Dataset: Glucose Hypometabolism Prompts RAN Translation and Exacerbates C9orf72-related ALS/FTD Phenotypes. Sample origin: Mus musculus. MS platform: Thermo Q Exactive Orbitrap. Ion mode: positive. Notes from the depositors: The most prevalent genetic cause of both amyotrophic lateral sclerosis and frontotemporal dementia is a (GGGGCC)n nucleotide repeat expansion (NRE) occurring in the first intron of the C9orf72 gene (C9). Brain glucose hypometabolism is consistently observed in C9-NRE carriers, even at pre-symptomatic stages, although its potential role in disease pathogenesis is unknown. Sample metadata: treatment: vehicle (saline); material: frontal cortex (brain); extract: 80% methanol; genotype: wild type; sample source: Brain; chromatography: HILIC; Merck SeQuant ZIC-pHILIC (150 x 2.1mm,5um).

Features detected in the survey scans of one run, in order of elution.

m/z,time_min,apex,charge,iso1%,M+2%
579.071,12.32,2.5e4,-,-,-
253.179,12.32,2.3e4,-,-,-
447.031,12.34,5.9e4,-,-,-
706.062,12.34,5.2e4,-,-,-
188.055,12.34,4.5e4,-,-,-
84.057,12.34,2.5e4,-,-,-
144.065,12.36,2.9e5,-,-,-
168.065,12.36,1.9e5,-,-,-
278.086,12.36,3.3e4,-,-,-
459.901,12.36,3.3e4,-,-,-
487.115,12.38,1.3e5,1,22,-
316.960,12.38,2.5e4,-,-,-
217.988,12.38,2.2e4,-,-,-
103.955,12.38,2.2e4,-,-,-
213.015,12.40,3.2e5,1,6,-
231.026,12.40,3.0e5,-,-,-
97.028,12.40,1.4e5,-,-,-
353.919,12.40,1.2e5,-,-,-
254.041,12.40,1.1e5,-,-,-
256.927,12.40,7.1e4,-,-,-
196.961,12.40,6.9e4,-,-,-
98.984,12.40,4.9e4,-,-,-
212.148,12.40,4.9e4,-,-,-
409.940,12.40,3.1e4,-,-,-
414.895,12.40,2.6e4,-,-,-
213.987,12.40,2.6e4,-,-,-
392.914,12.40,2.6e4,-,-,-
195.005,12.40,2.5e4,-,-,-
174.148,12.40,2.4e4,-,-,-
260.010,12.40,2.4e4,-,-,-
433.886,12.42,2.4e5,-,-,-
140.010,12.42,1.3e5,-,-,-
116.010,12.42,9.3e4,-,-,-
262.139,12.42,4.6e4,-,-,-
450.924,12.42,4.5e4,-,-,-
540.832,12.42,3.5e4,-,-,-
311.963,12.42,3.4e4,-,-,-
573.818,12.42,3.4e4,-,-,-
233.914,12.42,3.3e4,-,-,-
218.942,12.42,3.1e4,-,-,-
507.917,12.42,3.0e4,-,-,-
116.053,12.42,2.7e4,-,-,-
416.859,12.44,3.6e5,-,-,-
438.841,12.44,2.1e5,-,-,-
253.007,12.44,1.8e5,-,-,-
112.050,12.44,1.2e5,-,-,-
400.899,12.44,6.9e4,-,-,-
248.087,12.44,6.7e4,-,-,-
304.078,12.44,5.0e4,-,-,-
292.078,12.44,4.9e4,-,-,-
300.083,12.44,3.5e4,-,-,-
336.893,12.46,1.8e5,-,-,-
531.862,12.46,3.9e4,-,-,-
218.984,12.46,2.8e4,-,-,-
578.773,12.46,2.4e4,-,-,-
290.145,12.46,2.4e4,-,-,-
557.859,12.46,2.3e4,-,-,-
176.961,12.49,4.1e4,-,-,-
654.768,12.49,2.7e4,-,-,-
301.151,12.49,2.3e4,-,-,-
145.985,12.51,7.1e4,-,-,-
145.049,12.51,4.2e4,-,-,-
212.105,12.51,4.1e4,-,-,-
202.107,12.51,2.8e4,-,-,-
304.161,12.51,2.1e4,-,-,-
243.026,12.53,3.2e5,1,8,-
291.129,12.53,3.0e5,1,13,-
278.063,12.53,1.2e5,-,-,-
261.036,12.53,1.2e5,-,-,-
191.066,12.53,1.2e5,-,-,-
260.052,12.53,8.7e4,-,-,-
477.911,12.53,3.2e4,-,-,-
263.052,12.53,3.2e4,-,-,-
100.039,12.53,2.6e4,-,-,-
284.052,12.53,2.4e4,-,-,-
203.150,12.55,3.1e5,1,11,-
276.107,12.55,4.0e4,-,-,-
146.027,12.57,6.4e4,-,-,-
416.872,12.57,4.5e4,-,-,-
109.028,12.57,3.2e4,-,-,-
322.089,12.57,2.4e4,-,-,-
283.018,12.59,8.5e4,-,-,-
563.157,12.59,2.9e4,-,-,-
165.008,12.59,2.4e4,-,-,-
446.104,12.59,2.1e4,-,-,-
286.068,12.61,5.0e4,-,-,-
460.823,12.61,4.5e4,-,-,-
120.055,12.61,3.6e4,-,-,-
323.090,12.61,3.0e4,-,-,-
432.367,12.64,3.5e4,-,-,-
484.115,12.64,2.4e4,-,-,-
562.153,12.66,1.2e5,-,-,-
369.248,12.66,6.8e4,1,22,-
358.875,12.68,9.2e4,-,-,-
243.073,12.70,1.2e5,-,-,-
235.912,12.70,2.8e4,-,-,-
404.094,12.70,2.7e4,-,-,-
256.100,12.72,6.8e4,-,-,-
140.037,12.72,2.5e4,-,-,-
444.269,12.72,2.3e4,-,-,-
348.139,12.72,2.3e4,-,-,-
125.090,12.72,2.3e4,-,-,-
308.074,12.74,1.1e5,-,-,-
291.046,12.74,9.8e4,-,-,-
188.115,12.74,5.6e4,-,-,-
255.026,12.74,2.6e4,-,-,-
316.078,12.77,2.5e5,1,10,-
219.005,12.77,2.0e5,-,-,-
237.015,12.77,1.4e5,-,-,-
313.028,12.77,1.2e5,-,-,-
290.063,12.77,7.6e4,-,-,-
375.222,12.77,2.6e4,-,-,-
459.114,12.77,2.4e4,-,-,-
87.063,12.77,2.4e4,-,-,-
300.191,12.77,2.4e4,-,-,-
303.047,12.81,1.5e5,-,-,-
186.123,12.81,7.5e4,-,-,-
357.248,12.81,7.4e4,1,19,-
321.057,12.81,5.9e4,-,-,-
273.147,12.81,4.2e4,-,-,-
185.128,12.81,4.1e4,-,-,-
76.076,12.81,3.9e4,-,-,-
179.128,12.81,3.4e4,-,-,-
478.834,12.81,2.5e4,-,-,-
240.924,12.83,6.0e4,-,-,-
343.039,12.83,3.2e4,-,-,-
193.097,12.83,2.4e4,-,-,-
163.125,12.85,4.0e4,-,-,-
148.073,12.85,2.1e4,-,-,-
449.076,12.87,5.4e4,-,-,-
304.078,12.87,3.8e4,-,-,-
380.857,12.90,5.5e4,-,-,-
262.906,12.90,4.0e4,-,-,-
158.922,12.90,2.5e4,-,-,-
308.109,12.90,2.2e4,-,-,-
219.169,12.92,2.6e4,-,-,-
199.131,12.92,2.5e4,-,-,-
391.283,12.94,3.2e5,1,25,-
102.091,12.94,1.7e5,-,-,-
136.021,12.94,1.5e5,-,-,-
536.164,12.94,1.3e5,1,50,35
199.180,12.94,1.3e5,-,-,-
213.159,12.94,1.2e5,-,-,-
228.231,12.94,7.6e4,-,-,-
610.182,12.94,7.3e4,1,55,-
149.023,12.94,5.7e4,-,-,-
684.200,12.94,3.2e4,-,-,-
201.123,12.94,3.0e4,-,-,-
145.133,12.94,2.7e4,-,-,-
178.035,12.94,2.3e4,-,-,-
273.047,12.96,9.2e4,-,-,-
710.363,12.96,5.9e4,-,-,-
161.128,12.96,4.3e4,-,-,-
308.075,12.96,2.7e4,-,-,-
688.135,12.96,2.5e4,-,-,-
260.052,12.96,2.1e4,-,-,-
709.647,12.98,5.0e4,-,-,-
431.176,12.98,3.3e4,-,-,-
305.079,12.98,2.1e4,-,-,-
828.088,13.00,5.3e4,-,-,-
346.123,13.00,5.0e4,-,-,-
621.443,13.00,4.8e4,-,-,-
374.154,13.00,3.3e4,-,-,-
462.040,13.00,2.7e4,-,-,-
710.220,13.03,8.4e4,-,-,-
405.160,13.03,6.4e4,-,-,-
212.086,13.03,4.3e4,-,-,-
178.105,13.03,3.4e4,-,-,-
251.069,13.03,2.5e4,-,-,-
993.503,13.03,2.5e4,-,-,-
115.050,13.03,2.5e4,-,-,-
470.142,13.03,2.4e4,-,-,-
133.076,13.03,2.2e4,-,-,-
309.164,13.05,8.0e4,-,-,-
161.079,13.05,3.6e4,-,-,-
402.020,13.05,3.4e4,-,-,-
234.169,13.05,2.8e4,-,-,-
195.087,13.05,2.4e4,-,-,-
623.956,13.05,2.3e4,-,-,-
313.175,13.05,2.2e4,-,-,-
129.146,13.05,2.1e4,-,-,-
152.056,13.07,4.0e5,1,4,-
140.107,13.07,1.3e5,-,-,-
727.121,13.07,1.1e5,1,21,-
709.933,13.07,9.3e4,-,-,-
442.041,13.07,5.0e4,-,-,-
506.005,13.07,4.2e4,-,-,-
137.107,13.07,2.8e4,-,-,-
749.102,13.07,2.7e4,-,-,-
408.028,13.07,2.7e4,-,-,-
291.118,13.09,5.1e4,-,-,-
329.073,13.09,4.8e4,-,-,-
298.186,13.09,3.5e4,-,-,-
422.104,13.09,3.4e4,-,-,-
181.096,13.09,3.2e4,-,-,-
522.007,13.09,3.1e4,-,-,-
243.026,13.11,9.5e4,-,-,-
519.177,13.11,5.1e4,-,-,-
827.920,13.11,4.8e4,3,97,-
127.039,13.11,4.3e4,-,-,-
